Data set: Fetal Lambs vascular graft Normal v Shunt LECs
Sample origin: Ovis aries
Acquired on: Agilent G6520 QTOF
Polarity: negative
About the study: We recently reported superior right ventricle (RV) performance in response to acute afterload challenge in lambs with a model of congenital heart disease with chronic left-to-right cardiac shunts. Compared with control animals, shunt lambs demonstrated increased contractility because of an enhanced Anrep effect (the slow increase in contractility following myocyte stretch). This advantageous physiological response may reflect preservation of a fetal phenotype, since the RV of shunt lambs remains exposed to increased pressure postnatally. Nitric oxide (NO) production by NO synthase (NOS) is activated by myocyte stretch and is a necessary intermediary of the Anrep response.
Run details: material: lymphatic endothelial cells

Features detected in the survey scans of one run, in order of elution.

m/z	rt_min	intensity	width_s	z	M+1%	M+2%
860.047	13.37	1.5e3	24	-	-	-
602.791	13.37	1.3e3	17	-	-	-
1037.655	13.39	1.6e3	38	-	-	-
268.925	13.39	1.6e3	22	-	-	-
428.849	13.39	1.5e3	39	-	-	-
580.308	13.39	1.5e3	32	-	-	-
468.855	13.39	1.4e3	11	-	-	-
825.224	13.39	1.3e3	43	-	-	-
666.785	13.39	1.3e3	24	-	-	-
838.053	13.39	1.3e3	27	-	-	-
283.264	13.41	3.6e3	366	-	-	-
950.685	13.41	2.5e3	40	-	-	-
584.785	13.41	1.4e3	38	-	-	-
180.954	13.41	1.4e3	30	-	-	-
686.275	13.41	1.4e3	36	-	-	-
640.778	13.41	1.3e3	22	1	52	-
771.742	13.42	5.0e3	37	-	-	-
791.739	13.42	4.0e3	41	-	-	-
279.232	13.42	3.1e3	219	-	-	-
1056.645	13.42	1.7e3	29	-	-	-
696.819	13.42	1.4e3	9	-	-	-
192.996	13.44	2.1e3	23	-	-	-
908.723	13.44	1.3e3	21	-	-	-
719.261	13.46	1.5e3	40	-	-	-
844.721	13.47	3.7e3	40	1	19	-
825.727	13.47	3.6e3	50	-	-	-
252.903	13.47	2.4e3	32	-	-	-
305.020	13.47	1.6e3	9	-	-	-
732.093	13.47	1.3e3	26	-	-	-
456.835	13.49	3.7e3	92	-	-	-
877.706	13.49	3.5e3	42	-	-	-
398.799	13.49	1.8e3	120	-	-	-
683.437	13.49	1.6e3	37	-	-	-
143.107	13.51	2.1e3	254	-	-	-
335.900	13.51	1.5e3	28	-	-	-
242.954	13.52	3.3e3	9	-	-	-
375.870	13.52	2.4e3	48	-	-	-
263.032	13.52	2.1e3	14	-	-	-
256.919	13.54	3.8e3	20	-	-	-
789.400	13.54	1.7e3	33	-	-	-
